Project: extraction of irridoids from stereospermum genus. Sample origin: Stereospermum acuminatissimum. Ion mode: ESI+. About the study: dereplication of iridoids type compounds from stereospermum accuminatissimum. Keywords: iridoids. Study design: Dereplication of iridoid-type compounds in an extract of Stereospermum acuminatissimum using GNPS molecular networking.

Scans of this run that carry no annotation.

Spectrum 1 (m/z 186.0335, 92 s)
peak_mz	97.0075	101.0174	102.9967	121.0073	139.0182	145.0081	162.0334	163.0179	164.9850	181.0287
INTENSITY	52	7	12	12	33	27	8	37	8	100

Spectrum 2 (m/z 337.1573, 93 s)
peak_mz	90.9474	108.9583	154.9073	196.9167	255.1026	273.1154	291.1243	296.1299	309.1356	314.1408
INTENSITY	16	21	25	20	46	38	100	19	86	40

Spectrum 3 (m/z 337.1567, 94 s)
peak_mz	154.9073	178.9775	196.9175	255.1060	271.0999	273.1147	291.1254	309.1352	314.1406	315.1452
INTENSITY	15	15	18	36	18	48	100	56	54	14

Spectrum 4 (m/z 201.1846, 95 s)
peak_mz	98.9755	101.0091	118.9674	119.0193	134.9969	137.0298	153.0066	172.9745	177.9806	179.0401
INTENSITY	23	17	17	19	18	100	37	13	26	23

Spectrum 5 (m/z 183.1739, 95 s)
peak_mz	101.0084	119.0189	137.0299	138.0308	140.9521	142.0359	143.0195	160.0449	161.0291	179.0404
INTENSITY	15	23	100	10	4	9	4	17	4	10

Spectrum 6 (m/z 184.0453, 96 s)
peak_mz	97.0075	101.0083	119.0190	137.0292	138.0299	142.0353	160.0449	161.0290	179.0396	181.0285
INTENSITY	11	16	26	100	16	7	23	5	12	18

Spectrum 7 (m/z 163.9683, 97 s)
peak_mz	63.9284	96.9626	119.9789	137.0300	139.0199	140.9525	142.0350	158.9630	160.0460	160.9604
INTENSITY	22	39	30	82	20	25	11	100	39	34

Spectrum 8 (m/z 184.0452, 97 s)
peak_mz	97.0078	101.0087	119.0190	137.0295	138.0300	139.0195	160.0456	163.0177	179.0397	181.0288
INTENSITY	11	14	21	100	14	10	23	6	13	17

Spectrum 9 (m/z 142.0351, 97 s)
peak_mz	55.9336	90.9479	97.0084	106.9784	108.9578	121.9656	126.9694	131.9731	137.0291	139.0182
INTENSITY	10	28	23	17	64	10	21	12	100	11

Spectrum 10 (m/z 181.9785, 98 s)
peak_mz	98.9751	119.0190	137.0287	140.9510	142.0350	153.0067	154.9063	158.9774	160.0450	179.0392
INTENSITY	8	16	100	14	9	11	6	8	20	9

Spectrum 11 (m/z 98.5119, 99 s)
peak_mz	55.9341	56.9647	68.9516	74.9760	86.9636	87.0036	90.9478	95.9676	96.0088	97.0110
INTENSITY	46	62	60	20	24	100	74	29	83	20

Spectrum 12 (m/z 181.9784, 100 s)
peak_mz	98.9755	101.0087	119.0201	134.0132	137.0299	144.9830	153.0070	158.9784	160.0451	179.0402
INTENSITY	12	19	17	13	100	10	25	12	23	15

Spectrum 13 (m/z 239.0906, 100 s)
peak_mz	90.9476	98.9758	134.9978	153.0071	155.9754	173.9846	193.0873	206.0582	221.0807	222.0844
INTENSITY	13	26	15	37	22	41	21	30	100	18

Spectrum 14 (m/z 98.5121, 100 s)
peak_mz	55.9345	56.9645	68.9524	74.9748	77.9577	87.0041	90.9476	95.0189	96.0096	97.0096
INTENSITY	50	50	36	11	20	100	31	17	62	30

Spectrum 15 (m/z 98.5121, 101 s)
peak_mz	55.9338	56.9645	67.9522	68.9521	72.9364	87.0035	88.0043	90.9472	96.0097	97.0098
INTENSITY	11	31	6	12	10	100	5	24	32	9

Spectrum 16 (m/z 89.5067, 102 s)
peak_mz	53.9383	55.9339	57.9344	68.9521	72.9373	77.9995	87.0043
INTENSITY	5	37	8	35	3	7	100

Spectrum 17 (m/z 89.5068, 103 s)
peak_mz	54.9371	55.9343	57.9356	68.9521	77.9982	86.0064	87.0042
INTENSITY	3	28	4	31	4	14	100

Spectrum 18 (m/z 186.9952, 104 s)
peak_mz	97.0079	101.0170	102.9966	104.9925	108.9582	134.9741	139.0178	145.0083	163.0186	181.0282
INTENSITY	39	7	11	100	8	7	30	16	37	81

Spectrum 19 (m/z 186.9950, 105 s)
peak_mz	97.0080	101.0180	102.9975	104.9922	121.0077	139.0170	145.0069	163.0180	181.0286	182.0322
INTENSITY	14	4	4	100	6	9	9	15	33	3

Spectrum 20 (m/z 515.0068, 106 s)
peak_mz	104.9924	186.9952	268.9981	270.0018	351.0013	433.0043
INTENSITY	57	27	100	5	6	5

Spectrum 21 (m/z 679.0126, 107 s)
peak_mz	104.9922	186.9951	187.9985	268.9980	270.0019	351.0005	433.0031	434.0066	515.0063	516.0104
INTENSITY	45	100	5	82	5	11	42	4	54	6

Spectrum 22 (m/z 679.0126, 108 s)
peak_mz	104.9919	186.9945	187.9974	268.9969	270.0014	350.9997	433.0021	434.0065	515.0050	516.0088
INTENSITY	42	100	4	73	4	9	35	4	50	6

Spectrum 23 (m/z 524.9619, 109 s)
peak_mz	104.9920	105.9944	186.9947	268.9968	270.0033	278.9195	278.9524	360.9249	360.9553	442.9251
INTENSITY	100	4	58	75	6	9	36	9	25	4

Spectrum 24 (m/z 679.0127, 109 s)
peak_mz	104.9920	186.9948	187.9985	268.9974	270.0008	350.9992	433.0030	434.0063	515.0059	516.0090
INTENSITY	38	100	4	76	6	9	42	4	52	7

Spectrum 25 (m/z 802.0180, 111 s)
peak_mz	104.9922	186.9949	268.9972	270.0013	350.9999	433.0024	434.0071	515.0057	597.0094	679.0106
INTENSITY	15	49	100	10	6	24	3	21	6	3

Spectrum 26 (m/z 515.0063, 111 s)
peak_mz	104.9919	186.9945	268.9973	270.0008	351.0000	433.0024
INTENSITY	54	32	100	5	5	8

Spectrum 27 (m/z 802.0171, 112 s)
peak_mz	104.9917	186.9942	268.9970	269.9999	351.0006	433.0018	515.0051	516.0080	597.0079	679.0119
INTENSITY	15	43	100	6	6	16	21	3	3	3

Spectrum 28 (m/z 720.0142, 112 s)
peak_mz	104.9921	186.9947	268.9974	270.0006	351.0002	433.0025	515.0059	516.0098	597.0083	679.0125
INTENSITY	30	70	100	6	9	33	23	4	7	3

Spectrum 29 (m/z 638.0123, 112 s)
peak_mz	104.9922	186.9946	187.9988	268.9974	270.0005	351.0009	433.0030	515.0052	516.0093	597.0080
INTENSITY	66	88	5	100	8	5	32	19	4	5

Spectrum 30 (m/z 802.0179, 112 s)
peak_mz	104.9918	186.9948	268.9972	270.0001	350.9986	433.0020	515.0041	516.0074	597.0070	679.0092
INTENSITY	17	45	100	6	5	18	13	5	6	4

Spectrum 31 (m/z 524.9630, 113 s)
peak_mz	104.9923	105.9956	186.9950	218.9994	268.9978	270.0000	278.9533	360.9237	360.9552	362.9575
INTENSITY	100	4	66	7	78	5	27	5	29	4

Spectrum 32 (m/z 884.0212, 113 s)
peak_mz	104.9921	186.9947	268.9975	270.0025	351.0015	409.1523	433.0031	515.0054	597.0074	679.0117
INTENSITY	7	33	100	9	5	3	24	24	4	4

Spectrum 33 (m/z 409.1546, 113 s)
peak_mz	104.9921	186.9956	245.1483	246.1512	268.9977	286.1776	326.2135	327.1512	327.2281	328.1544
INTENSITY	54	20	100	13	3	3	2	21	9	3

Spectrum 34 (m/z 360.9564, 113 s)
peak_mz	104.9923	105.9958	186.9945	196.9183	278.9208	278.9533	279.9586	280.9566	281.0966	301.2090
INTENSITY	100	6	5	3	10	24	3	3	2	6

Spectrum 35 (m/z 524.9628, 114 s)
peak_mz	104.9920	186.9949	187.9998	268.9977	270.0003	278.9528	360.9264	360.9554	361.9251	361.9602
INTENSITY	100	51	3	70	3	31	6	24	3	3

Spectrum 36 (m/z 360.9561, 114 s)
peak_mz	104.9921	186.9951	196.9177	237.0123	278.9233	278.9526	301.2093
INTENSITY	100	3	3	3	3	28	6

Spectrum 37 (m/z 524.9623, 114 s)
peak_mz	104.9917	186.9951	268.9975	270.0013	278.9532	360.9239	360.9558	361.9616	362.9557	442.9575
INTENSITY	100	61	99	7	36	4	23	4	4	5

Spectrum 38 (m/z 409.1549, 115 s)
peak_mz	104.9925	164.9209	186.9951	245.1482	246.1531	247.0047	268.9996	327.1507	327.2286	328.9245
INTENSITY	43	8	22	100	21	4	5	22	7	4

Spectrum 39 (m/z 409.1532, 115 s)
peak_mz	104.9922	164.9187	186.9950	245.1483	246.1514	247.0019	268.9951	327.1528	329.2408	409.1585
INTENSITY	32	4	14	100	14	5	4	19	4	3

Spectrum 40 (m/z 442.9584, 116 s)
peak_mz	104.9921	146.0186	186.9949	268.9985	278.9203	278.9529	279.9577	360.9226	360.9558	441.2970
INTENSITY	100	6	49	17	14	56	5	5	15	8

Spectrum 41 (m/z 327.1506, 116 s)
peak_mz	67.0541	104.9920	128.9647	245.1481	246.1515	286.1723	304.1865	305.1884	321.1850	325.2105
INTENSITY	3	40	4	100	20	16	4	7	14	4

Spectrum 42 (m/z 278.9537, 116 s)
peak_mz	98.9749	104.9919	123.0019	134.9948	137.9040	153.0069	154.9087	195.0176	196.9189	214.9846
INTENSITY	13	100	7	7	5	16	6	9	10	5

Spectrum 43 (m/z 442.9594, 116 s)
peak_mz	104.9922	186.9953	268.9982	278.9203	278.9535	279.9558	360.9223	360.9548	361.9552	441.2955
INTENSITY	100	35	19	8	62	8	7	13	5	6

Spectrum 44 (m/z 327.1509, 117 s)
peak_mz	104.9916	121.0079	154.9079	155.0502	245.1483	246.1525	286.1750	304.1848	321.1875	322.1878
INTENSITY	14	4	5	4	100	11	7	5	10	5

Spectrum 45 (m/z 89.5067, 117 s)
peak_mz	53.9381	55.9341	57.9346	67.9509	68.9516	76.9549	77.9569	85.0002	86.0062	87.0036
INTENSITY	4	33	6	6	27	4	5	4	7	100

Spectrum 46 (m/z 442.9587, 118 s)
peak_mz	104.9921	105.9953	186.9953	245.1463	268.9977	278.9188	278.9529	360.9245	360.9550	441.2968
INTENSITY	100	6	46	4	20	10	94	6	14	6

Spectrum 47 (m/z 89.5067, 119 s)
peak_mz	55.0475	55.9335	57.9341	67.9511	68.9525	77.9983	86.0071	86.9618	87.0039
INTENSITY	6	73	10	6	29	18	11	10	100

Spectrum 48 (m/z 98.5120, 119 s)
peak_mz	55.9346	56.9646	57.9342	68.9579	87.0042	89.9639	90.9475	94.0126	96.0091	97.0111
INTENSITY	32	29	14	13	100	9	22	10	94	11

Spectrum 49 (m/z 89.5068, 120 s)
peak_mz	55.9342	68.9523	77.0015	86.0064	87.0044
INTENSITY	32	28	5	4	100

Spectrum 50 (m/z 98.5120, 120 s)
peak_mz	55.9337	56.9643	68.9522	82.9553	86.9613	87.0040	90.9474	95.9671	96.0096	97.0087
INTENSITY	63	19	39	15	46	97	38	16	100	30

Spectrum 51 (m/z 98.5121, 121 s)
peak_mz	55.9339	56.9641	67.9508	86.0066	86.9613	87.0042	90.9469	95.0185	96.0095	97.0094
INTENSITY	43	35	14	13	12	100	32	12	71	36

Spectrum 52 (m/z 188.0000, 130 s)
peak_mz	90.9481	97.0075	108.9580	116.9648	126.9686	131.9744	134.9747	141.0154	164.0272	164.9845
INTENSITY	55	20	77	27	36	33	20	19	22	100

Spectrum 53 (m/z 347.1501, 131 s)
peak_mz	116.9647	146.9731	154.9086	164.9840	245.1477	273.1136	291.1221	292.1247	309.1348	347.1513
INTENSITY	23	18	10	49	10	18	16	12	13	100

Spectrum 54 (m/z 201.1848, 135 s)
peak_mz	98.9757	108.9575	118.9676	128.0635	134.9969	153.0071	154.9070	176.0016	176.0229	177.9806
INTENSITY	21	22	15	15	22	100	21	15	22	15

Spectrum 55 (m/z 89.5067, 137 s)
peak_mz	45.0342	55.9353	57.9340	68.9524	72.9370	86.0074	87.0045
INTENSITY	3	37	4	29	8	9	100

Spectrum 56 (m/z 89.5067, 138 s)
peak_mz	55.9344	67.9519	68.9524	72.9376	77.9577	86.0054	87.0043	88.0030
INTENSITY	42	7	33	4	7	7	100	4

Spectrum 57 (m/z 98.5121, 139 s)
peak_mz	55.9344	56.9648	68.9524	86.0064	87.0041	90.9483	91.9478	94.0140	96.0089	97.0095
INTENSITY	15	15	30	15	92	100	13	17	25	21

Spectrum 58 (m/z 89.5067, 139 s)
peak_mz	46.0709	53.9389	55.9341	68.9520	86.0057	86.9625	86.9925	87.0046	87.0496	88.0037
INTENSITY	23	35	98	88	50	18	21	100	19	26

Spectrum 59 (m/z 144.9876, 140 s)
peak_mz	46.9951	62.0185	90.9482	108.9587	114.9864	116.9090	123.9918	124.9898	127.9881	134.9201
INTENSITY	39	50	21	19	18	18	100	15	13	59

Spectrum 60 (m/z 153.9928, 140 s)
peak_mz	46.9947	61.0105	63.9979	79.0213	90.9482	108.9593	131.9746	138.9525	141.9386	150.9517
INTENSITY	9	8	17	100	12	14	11	18	11	38

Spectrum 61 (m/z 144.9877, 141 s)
peak_mz	44.9794	46.9949	62.0186	90.9476	106.9791	108.9581	114.9856	116.9091	123.9912	134.9191
INTENSITY	12	29	29	27	11	21	17	26	100	76

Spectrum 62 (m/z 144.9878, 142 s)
peak_mz	45.9866	46.9947	62.0179	88.9681	90.9472	108.9580	114.9855	116.9087	123.9912	134.9193
INTENSITY	12	29	32	13	36	23	23	36	100	79

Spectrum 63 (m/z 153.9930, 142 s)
peak_mz	44.9786	46.9951	61.0102	63.9977	79.0205	90.9491	102.9298	108.9584	123.9917	150.9513
INTENSITY	8	29	14	24	100	13	12	39	8	11

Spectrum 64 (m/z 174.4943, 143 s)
peak_mz	86.0035	95.0094	104.0145	106.9998	114.9862	116.0052	123.9914	125.0104	144.9872	146.0067
INTENSITY	18	40	18	32	14	100	70	89	14	92

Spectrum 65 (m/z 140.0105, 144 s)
peak_mz	44.9792	46.9944	63.9978	79.0221	97.0086	99.0040	109.0114	118.0168	124.9645	134.9738
INTENSITY	29	20	26	27	100	26	44	24	33	20

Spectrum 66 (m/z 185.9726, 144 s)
peak_mz	114.9864	115.9845	123.9912	124.9898	134.9193	143.9804	144.9877	145.9860	148.0066	154.9925
INTENSITY	38	24	99	77	29	23	50	100	25	45

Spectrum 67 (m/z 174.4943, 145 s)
peak_mz	86.0043	95.0091	104.0146	107.0003	114.9858	116.0053	123.9913	125.0108	137.0017	146.0072
INTENSITY	9	47	10	23	10	100	45	54	11	89

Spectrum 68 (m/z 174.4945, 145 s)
peak_mz	95.0092	97.9946	104.0144	106.9997	114.9861	116.0053	123.9916	125.0110	146.0072	168.9618
INTENSITY	39	12	13	16	14	100	44	59	69	12

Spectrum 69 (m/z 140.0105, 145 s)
peak_mz	46.9961	61.0097	79.0213	97.0074	101.0024	109.0101	110.0078	115.0064	118.0153	120.0242
INTENSITY	27	23	56	100	28	28	35	28	29	20

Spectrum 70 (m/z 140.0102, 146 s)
peak_mz	44.9791	61.0099	79.0211	97.0082	99.0040	109.0113	110.0090	118.0161	119.0125	121.0394
INTENSITY	43	17	17	100	21	49	43	25	28	18

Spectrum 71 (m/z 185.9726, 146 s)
peak_mz	114.9860	115.9844	123.9911	124.9895	134.9195	144.9879	145.9858	148.0063	154.9924	168.9609
INTENSITY	31	22	100	73	24	45	68	19	34	19

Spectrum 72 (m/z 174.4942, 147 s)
peak_mz	86.0042	95.0089	104.0141	106.9999	114.9859	116.0053	123.9916	125.0106	146.0069	168.9617
INTENSITY	13	41	14	24	11	100	40	52	74	9

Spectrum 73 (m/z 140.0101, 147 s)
peak_mz	44.9813	46.9955	61.0107	62.9903	63.9975	97.0075	99.0027	109.0116	110.0082	121.0394
INTENSITY	12	13	14	18	21	100	26	30	38	15

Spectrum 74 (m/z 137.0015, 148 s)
peak_mz	79.0209	86.0035	86.9931	95.0088	99.0058	104.0143	107.0005	116.0052	120.0018	125.0105
INTENSITY	11	45	26	100	10	30	17	31	9	26

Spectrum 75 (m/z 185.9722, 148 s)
peak_mz	114.9862	115.9842	123.9912	124.9896	134.9197	143.9798	144.9874	145.9856	154.9924	168.9612
INTENSITY	33	23	100	54	22	17	45	71	32	19

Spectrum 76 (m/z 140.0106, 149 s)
peak_mz	46.9947	79.0202	95.0088	97.0078	99.0033	109.0128	110.0089	115.0066	119.0140	124.9654
INTENSITY	21	41	24	100	34	21	75	19	34	24

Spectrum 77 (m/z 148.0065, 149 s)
peak_mz	62.9898	68.9523	107.9581	108.9584	117.9887	123.9916	127.0099	134.9196	134.9746	143.9806
INTENSITY	58	67	49	54	58	100	59	74	56	56

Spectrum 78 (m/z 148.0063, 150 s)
peak_mz	68.9523	90.9476	108.9576	114.9864	116.9091	116.9641	123.9913	134.9192	134.9752	143.9799
INTENSITY	78	43	64	44	69	50	58	80	64	100

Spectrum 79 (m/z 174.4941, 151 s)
peak_mz	95.0088	97.9947	107.0000	114.9864	116.0053	123.9914	125.0103	137.0009	146.0066	168.9616
INTENSITY	27	11	19	9	100	55	79	9	86	14

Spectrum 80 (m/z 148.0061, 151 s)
peak_mz	68.9521	90.9474	108.9584	123.9909	124.9892	127.0100	127.9877	134.9196	134.9740	143.9798
INTENSITY	53	32	49	100	32	75	53	71	56	65

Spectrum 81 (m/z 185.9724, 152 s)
peak_mz	46.9951	114.9860	123.9917	124.9899	134.9198	143.9808	144.9878	145.9860	154.9928	168.9616
INTENSITY	18	25	100	62	25	23	52	72	31	20

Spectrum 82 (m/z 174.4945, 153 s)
peak_mz	86.0040	95.0087	104.0137	107.0000	116.0051	123.9913	125.0106	137.0023	146.0070	168.9619
INTENSITY	14	39	20	18	100	46	61	16	70	14

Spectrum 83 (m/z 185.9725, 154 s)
peak_mz	114.9864	123.9917	124.9898	134.9196	134.9752	144.9879	145.9860	148.0068	154.9926	168.9613
INTENSITY	28	100	62	26	24	54	85	23	36	23

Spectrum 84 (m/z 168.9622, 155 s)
peak_mz	88.0103	99.0113	100.0012	101.9983	108.0165	109.0150	117.0220	131.0063	138.0183	139.0166
INTENSITY	5	9	7	18	100	29	6	8	63	12

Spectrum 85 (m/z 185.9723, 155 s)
peak_mz	114.9861	123.9915	124.9899	134.9202	134.9754	144.9875	145.9861	148.0060	152.9302	154.9922
INTENSITY	28	100	62	20	22	45	79	21	20	34

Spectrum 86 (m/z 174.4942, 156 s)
peak_mz	86.0037	95.0091	97.9948	104.0139	107.0001	116.0053	123.9913	125.0105	137.0013	146.0067
INTENSITY	23	56	11	18	25	100	60	70	12	88

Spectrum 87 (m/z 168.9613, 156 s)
peak_mz	99.0107	100.0012	101.9975	108.0161	109.0150	120.0249	134.9745	138.0178	139.0170	143.9795
INTENSITY	9	15	14	100	17	9	8	65	9	8

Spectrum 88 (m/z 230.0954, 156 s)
peak_mz	79.0211	139.0163	150.9505	153.9364	157.0107	168.9615	179.9534	181.0103	200.0940	201.0196
INTENSITY	16	25	25	19	20	27	18	16	100	36

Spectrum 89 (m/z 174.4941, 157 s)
peak_mz	86.0036	95.0086	97.9946	104.0139	106.9997	114.9858	116.0051	123.9911	125.0100	146.0065
INTENSITY	18	62	13	16	30	13	100	42	60	72

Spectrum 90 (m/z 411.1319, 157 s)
peak_mz	79.0207	132.9614	134.9553	152.9667	271.0980	333.1175	351.1276	352.1305	353.1263	374.1432
INTENSITY	5	5	33	23	4	37	100	19	7	7

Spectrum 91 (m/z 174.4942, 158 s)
peak_mz	86.0030	95.0091	104.0140	106.9999	114.9858	116.0050	123.9914	125.0101	137.0018	146.0067
INTENSITY	17	55	17	23	15	100	47	61	13	68

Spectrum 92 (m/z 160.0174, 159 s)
peak_mz	46.9947	48.9907	63.9974	65.9932	79.0209	81.0166	97.0076	109.0114	130.0159	157.0110
INTENSITY	15	8	28	22	99	100	29	9	33	19

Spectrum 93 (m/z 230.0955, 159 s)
peak_mz	79.0217	121.0082	139.0175	150.9506	168.9608	179.9541	199.0217	200.0939	204.9459	217.0134
INTENSITY	45	32	48	56	88	42	36	100	37	50

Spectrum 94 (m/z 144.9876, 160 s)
peak_mz	46.9950	62.0185	88.9688	90.9478	108.9580	114.9859	116.9090	123.9913	127.9875	134.9195
INTENSITY	33	39	13	27	18	15	22	100	12	52

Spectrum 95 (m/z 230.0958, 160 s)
peak_mz	79.0203	97.0073	139.0194	150.9520	157.0102	168.9619	179.9553	200.0946	201.0199	208.9770
INTENSITY	27	24	27	23	25	33	22	100	40	27

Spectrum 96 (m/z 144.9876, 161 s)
peak_mz	46.9948	62.0184	90.9477	106.9791	108.9585	114.9868	116.9095	123.9916	124.9901	134.9202
INTENSITY	35	36	22	11	17	14	11	100	11	45

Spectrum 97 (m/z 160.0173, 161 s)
peak_mz	48.9906	63.9981	65.9934	79.0213	81.0170	97.0074	101.0533	109.0112	130.0163	157.0108
INTENSITY	12	23	28	90	100	25	12	24	57	24

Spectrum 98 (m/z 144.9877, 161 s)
peak_mz	46.9949	61.0108	62.0186	90.9480	108.9580	114.9856	116.9094	123.9916	127.9880	134.9200
INTENSITY	24	10	29	19	19	15	18	100	10	42

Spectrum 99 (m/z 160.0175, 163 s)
peak_mz	46.9950	63.9979	65.9937	79.0214	81.0172	97.0076	101.0535	130.0163	139.0211	157.0116
INTENSITY	12	23	10	98	100	15	8	52	11	17

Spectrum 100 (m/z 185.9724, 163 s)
peak_mz	114.9864	115.9846	116.9094	123.9917	124.9900	134.9199	134.9745	144.9881	145.9861	154.9926
INTENSITY	30	17	16	100	69	26	16	49	64	38
